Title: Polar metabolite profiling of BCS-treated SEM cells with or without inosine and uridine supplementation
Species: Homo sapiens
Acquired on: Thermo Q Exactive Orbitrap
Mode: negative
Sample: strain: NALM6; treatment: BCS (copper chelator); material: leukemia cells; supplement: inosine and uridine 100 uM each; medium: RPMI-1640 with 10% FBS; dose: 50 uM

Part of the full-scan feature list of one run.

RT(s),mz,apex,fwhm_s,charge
852,263.041,3.0e4,25,-
852,286.912,3.0e4,8,-
852,381.031,2.9e4,8,-
852,260.049,2.6e4,8,-
853,265.056,3.4e4,8,-
853,135.046,3.4e4,97,-
854,134.896,9.1e4,45,-
854,127.078,2.8e4,7,-
855,259.046,2.4e5,17,-
855,149.010,7.7e4,18,-
855,199.026,3.1e4,7,-
856,254.982,8.5e5,18,1
856,609.097,3.3e4,18,-
857,252.966,3.2e4,14,-
857,213.041,2.9e4,13,-
857,190.984,2.7e4,13,-
859,116.930,4.1e5,97,-
859,119.000,3.0e5,14,-
859,288.950,7.4e4,119,-
859,197.997,4.0e4,7,-
859,431.047,2.9e4,13,-
859,289.029,2.6e4,24,-
860,112.939,4.2e4,24,-
860,173.047,3.9e4,42,-
860,155.948,3.8e4,19,-
860,314.006,3.5e4,48,-
860,152.982,3.2e4,26,-
860,456.024,2.7e4,15,-
861,117.930,5.2e4,60,-
861,197.980,3.7e4,16,-
861,375.038,3.1e4,17,-
862,239.141,3.6e4,105,-
862,261.025,3.3e4,12,-
862,187.121,3.2e4,12,-
862,175.036,2.7e4,11,-
863,507.063,8.7e4,35,-
863,136.893,3.7e4,35,-
865,322.004,2.6e4,14,-
866,373.041,1.6e5,14,-
867,417.067,7.0e4,70,-
867,196.904,4.0e4,45,-
867,220.147,3.5e4,23,-
868,286.912,3.9e4,37,-
868,317.015,3.1e4,13,-
868,336.327,2.8e4,20,-
869,218.945,4.1e4,148,-
869,197.997,4.0e4,10,-
869,187.062,3.5e4,69,-
871,313.020,3.8e4,19,-
871,221.083,3.3e4,30,-
872,195.907,1.3e5,63,-
872,185.156,2.6e4,32,-
872,281.249,2.6e4,13,-
873,356.026,8.0e4,17,-
873,156.945,3.2e4,41,-
873,173.083,2.9e4,20,-
874,226.182,3.9e4,48,-
874,350.861,3.6e4,50,-
875,335.026,3.7e4,19,-
875,100.004,3.4e4,31,-
875,445.062,2.6e4,10,-
877,442.962,4.3e4,42,-
877,197.997,4.3e4,7,-
877,503.981,4.2e4,31,-
877,217.977,2.6e4,30,-
878,381.970,2.5e5,26,-
878,208.935,8.1e4,77,-
878,127.053,3.7e4,16,-
878,477.052,3.4e4,17,-
878,94.978,3.0e4,26,-
878,127.041,3.0e4,28,-
878,287.953,2.6e4,12,-
879,531.976,4.2e4,24,-
879,468.959,3.9e4,24,-
879,151.041,2.9e4,34,-
879,290.968,2.6e4,13,-
880,141.021,1.7e5,19,-
880,394.938,7.4e4,38,-
880,305.015,5.0e4,18,-
880,210.932,3.5e4,74,-
880,157.052,3.3e4,54,-
880,199.955,2.9e4,29,-
880,136.864,2.6e4,18,-
881,155.990,6.0e4,22,-
881,401.036,3.6e4,36,-
881,235.122,3.0e4,18,-
883,185.988,4.7e5,25,1
883,384.003,3.5e5,17,1
883,419.047,3.2e4,19,-
883,135.058,3.0e4,73,-
884,194.907,8.0e5,63,-
884,275.041,1.1e5,14,-
884,175.018,5.0e4,14,-
884,172.026,3.9e4,127,-
884,428.933,3.9e4,39,-
884,91.040,3.1e4,44,-
884,134.917,2.9e4,14,-
885,229.977,1.2e6,25,1
885,254.982,1.1e6,14,1
885,385.062,6.4e4,47,-
885,273.883,5.5e4,40,-
885,197.997,3.9e4,79,-
885,381.988,3.5e4,18,-
885,222.983,3.3e4,32,-
885,233.031,3.2e4,17,-
886,369.003,1.1e5,17,-
886,479.068,5.5e4,25,-
886,184.992,3.0e4,23,-
887,128.037,1.6e6,14,-
887,382.965,2.3e5,59,1
887,192.912,5.6e4,49,-
887,325.014,4.2e4,16,-
887,494.890,3.8e4,24,-
887,244.906,3.5e4,22,-
887,185.970,3.3e4,29,-
887,238.892,3.1e4,34,-
887,288.975,3.1e4,5,-
887,375.038,2.7e4,22,-
887,132.032,2.6e4,11,-
889,175.018,5.2e4,20,-
889,715.944,4.2e4,24,-
889,127.053,3.7e4,14,-
889,276.932,3.5e4,56,-
889,193.025,2.8e4,6,-
890,116.984,1.5e5,130,-
890,298.987,6.5e4,28,-
890,118.024,3.4e4,49,-
890,198.972,3.0e4,13,-
890,572.001,2.8e4,22,-
891,390.031,6.4e4,16,1
891,280.903,5.4e4,58,-
891,187.062,3.9e4,29,-
891,155.948,3.2e4,32,-
891,240.052,2.6e4,5,-
892,89.024,8.0e5,22,-
892,503.049,3.6e4,10,-
892,203.021,3.5e4,42,-
892,379.052,3.4e4,18,-
892,175.020,3.0e4,6,-
892,143.036,3.0e4,67,-
892,85.004,2.9e4,82,-
892,312.894,2.8e4,20,-
893,153.993,3.5e4,22,-
893,241.218,3.3e4,41,-
893,159.067,3.1e4,32,-
895,379.992,9.0e4,18,-
895,257.925,5.9e4,115,-
895,242.961,3.8e4,175,-
895,140.984,3.3e4,7,-
895,166.045,3.0e4,8,-
895,337.042,2.8e4,6,-
896,128.037,1.6e6,11,-
896,244.008,3.8e4,12,-
896,527.958,3.6e4,24,-
896,151.053,3.5e4,47,-
896,334.998,3.0e4,31,-
896,185.083,3.0e4,55,-
896,136.941,2.6e4,14,-
897,213.978,3.1e4,20,-
898,378.988,4.7e5,23,-
898,126.987,4.0e4,54,-
898,224.057,3.2e4,34,-
898,220.147,3.0e4,11,-
898,174.963,2.9e4,8,-
899,152.982,3.6e4,29,-
899,116.073,3.2e4,18,-
899,168.980,3.1e4,22,-
901,426.955,1.9e5,56,-
901,333.019,3.3e4,14,-
902,432.942,1.1e5,20,-
902,414.962,7.0e4,23,-
902,323.984,4.2e4,29,-
902,281.249,3.8e4,32,-
902,319.970,3.2e4,7,-
902,183.972,3.2e4,17,-
902,511.888,2.9e4,10,-
902,77.970,2.6e4,11,-
902,151.041,2.6e4,6,-
903,822.931,1.3e5,18,1
903,74.994,5.8e4,99,-
903,411.175,5.6e4,13,-
903,235.171,4.9e4,23,-
903,123.058,3.5e4,148,-
903,336.328,3.4e4,11,-
904,167.977,1.9e5,24,-
904,411.184,6.2e4,20,-
904,414.951,5.3e4,28,-
904,292.982,5.1e4,22,-
904,166.052,3.5e4,82,-
904,325.911,2.6e4,16,-
905,128.037,1.6e6,26,-
905,410.988,2.2e5,26,-
905,112.990,2.0e5,28,-
905,410.983,1.6e5,26,-
905,410.996,9.6e4,24,-
905,508.927,7.1e4,20,-
905,454.923,4.6e4,18,-
905,355.042,4.6e4,14,-
905,488.937,4.2e4,20,-
905,410.915,4.2e4,16,-
905,152.048,3.5e4,16,-
905,333.010,3.4e4,41,-
905,433.945,2.7e4,13,-
907,257.981,1.4e6,5,1
907,89.024,7.8e5,16,-
907,790.941,5.3e5,7,-
907,413.958,4.2e5,26,-
907,322.980,2.6e5,26,-
907,212.974,2.4e5,24,-
907,806.936,1.6e5,6,1
907,394.992,1.5e5,100,-
907,416.947,1.3e5,7,-
907,510.886,1.0e5,20,-
907,229.987,9.9e4,6,-
907,102.742,6.3e4,24,-
907,153.994,6.0e4,22,-
907,275.979,5.4e4,29,-
907,153.993,4.8e4,31,-
907,607.939,4.7e4,43,-
907,398.956,4.7e4,101,-
907,394.757,3.7e4,17,-
907,169.027,3.6e4,7,-
907,100.012,3.6e4,26,-
907,121.001,3.1e4,11,-
907,335.902,3.0e4,25,-
907,347.040,2.9e4,18,-
907,366.987,2.6e4,31,-
908,129.021,1.4e6,13,-
908,259.921,4.8e4,26,-
908,358.881,3.9e4,120,-
908,225.005,3.3e4,18,-
908,163.053,3.3e4,34,-
908,173.083,3.0e4,7,-
908,156.956,2.6e4,19,-
909,533.059,5.4e4,20,-
909,111.030,2.9e4,32,-
909,185.119,2.7e4,14,-
910,410.743,5.4e4,19,-
910,291.953,4.6e4,141,-
910,184.980,3.9e4,96,-
910,197.098,2.9e4,14,-
911,178.052,3.5e4,17,-
913,228.999,1.7e5,16,-
913,143.036,3.0e4,76,-
913,199.955,2.9e4,42,-
913,310.902,2.6e4,23,-
914,527.956,3.0e4,8,-
915,258.921,1.9e5,227,-
915,314.006,3.6e4,85,-
916,268.046,6.2e4,24,-
917,89.024,7.8e5,23,-
917,197.959,5.2e4,241,-
917,135.058,3.8e4,67,-
917,83.025,3.7e4,20,-
917,185.083,3.1e4,17,-
917,258.894,2.8e4,11,-
917,187.026,2.7e4,14,-
919,271.987,9.7e4,17,-
919,220.937,7.5e4,104,-
919,165.032,3.1e4,26,-
919,407.902,2.9e4,16,-
919,124.005,2.8e4,42,-
919,155.948,2.7e4,11,-
920,335.008,3.8e5,26,-
920,94.984,3.1e4,18,-
921,184.992,7.0e4,22,-
921,151.052,3.8e4,6,-
921,182.994,3.1e4,16,-
921,317.015,2.8e4,28,-
922,141.003,1.9e5,20,-
922,365.994,8.4e4,44,-
922,216.052,3.7e4,20,-
922,290.968,2.8e4,19,-
923,174.964,3.2e4,29,-
923,226.182,2.7e4,11,-
925,336.011,4.6e4,28,-
925,224.057,3.3e4,33,-
925,142.052,2.9e4,25,-
926,129.021,1.3e6,18,-
926,245.954,9.5e4,23,-
926,175.018,4.7e4,31,-
926,276.932,4.1e4,69,-
926,395.173,2.8e4,7,-
927,394.986,7.3e4,12,-
927,138.003,6.8e4,26,-
927,175.034,5.4e4,18,-
927,389.047,4.6e4,13,-
927,383.968,4.4e4,59,-
927,222.983,3.5e4,51,-
927,337.042,3.0e4,45,-
927,430.864,2.8e4,20,-
927,189.041,2.7e4,18,-
928,444.947,3.7e5,23,1
928,112.939,3.2e4,22,-
928,100.012,2.8e4,48,-
929,129.021,1.5e6,16,-
929,444.965,1.2e5,19,-
929,330.980,3.0e4,36,-
929,204.031,2.7e4,35,-
931,96.960,6.7e5,53,-
931,229.987,2.6e4,6,-
932,272.883,2.3e5,90,-
932,359.026,7.7e4,19,-
932,549.932,7.5e4,28,-
932,174.948,3.8e4,62,-
932,261.025,3.0e4,10,-
932,341.109,2.7e4,10,-
933,184.962,4.0e4,58,-
933,185.970,3.5e4,70,-
934,790.941,7.2e4,55,-
934,309.916,4.6e4,73,-
934,593.977,3.9e4,82,-
934,157.052,3.1e4,16,-
935,112.990,1.6e5,8,-
935,371.975,4.3e4,76,-
935,247.987,4.3e4,39,-
937,245.972,2.2e5,118,-
937,394.944,6.0e4,48,-
937,175.018,5.7e4,23,-
937,95.014,3.2e4,65,-
937,159.067,3.2e4,22,-
937,226.182,3.2e4,13,-
937,288.975,3.1e4,85,-
937,164.985,3.1e4,17,-
937,368.056,3.0e4,29,-
937,801.943,2.7e4,11,-
938,277.943,2.3e5,90,-
938,390.474,7.2e4,24,-
938,92.027,3.6e4,111,-
938,352.014,3.4e4,29,-
938,221.083,3.0e4,24,-
939,779.962,2.3e5,28,1
939,389.976,8.9e4,19,-
939,244.994,3.4e4,8,-
939,83.025,2.9e4,17,-
939,168.083,2.8e4,41,-
940,485.134,4.3e4,53,-
940,450.948,3.5e4,64,-
941,112.990,1.7e5,16,-
941,185.119,2.8e4,14,-
941,401.036,2.7e4,10,-
943,389.475,2.7e5,26,-
943,174.948,3.8e4,74,-
943,174.938,3.8e4,129,-
943,153.993,3.0e4,24,-
943,269.212,2.7e4,12,-
944,468.959,4.1e4,34,-
945,129.021,1.4e6,5,-
945,363.977,5.3e5,23,1
945,106.042,2.8e4,11,-
945,327.180,2.8e4,12,-
945,216.052,2.7e4,17,-
946,175.033,5.2e4,20,-
946,282.993,3.7e4,81,-
946,322.005,3.4e4,40,-
946,417.068,3.1e4,12,-
946,189.042,2.6e4,8,-
947,298.914,9.0e4,159,-
947,572.001,3.9e4,81,-
947,501.216,3.2e4,61,-
947,339.057,3.2e4,26,-
947,185.010,3.0e4,42,-
947,395.173,2.8e4,16,-
949,163.075,3.1e4,24,-
949,277.056,3.0e4,20,-
950,128.037,1.5e6,46,-
950,287.004,3.2e4,14,-
950,329.925,2.7e4,23,-
951,570.998,1.3e5,80,-
951,405.031,1.3e5,17,1
951,175.018,5.4e4,30,-
951,499.149,4.8e4,61,-
951,487.200,3.1e4,45,-
951,135.946,2.6e4,28,-
952,89.024,7.2e5,7,-
952,283.962,4.1e4,11,-
952,212.975,3.4e4,7,-
952,309.985,3.0e4,28,-
952,363.996,2.7e4,41,-
954,129.021,1.5e6,7,-
954,136.941,3.0e4,34,-
955,279.939,3.0e4,76,-
955,229.987,2.6e4,24,-
956,353.975,4.0e4,25,-
956,414.845,2.6e4,33,-
957,129.021,1.4e6,11,-
957,381.988,5.8e5,22,1
957,395.000,4.6e4,73,-
957,331.031,3.1e4,54,-
957,193.025,2.8e4,11,-
958,170.997,3.8e4,87,-
958,337.998,3.3e4,19,-
958,235.171,3.3e4,14,-
960,550.919,4.8e4,74,-
961,391.982,3.2e4,54,-
961,241.218,3.2e4,39,-
961,383.983,2.6e4,18,-
962,112.990,1.6e5,18,-
962,175.033,5.3e4,40,-
962,389.986,5.1e4,40,-
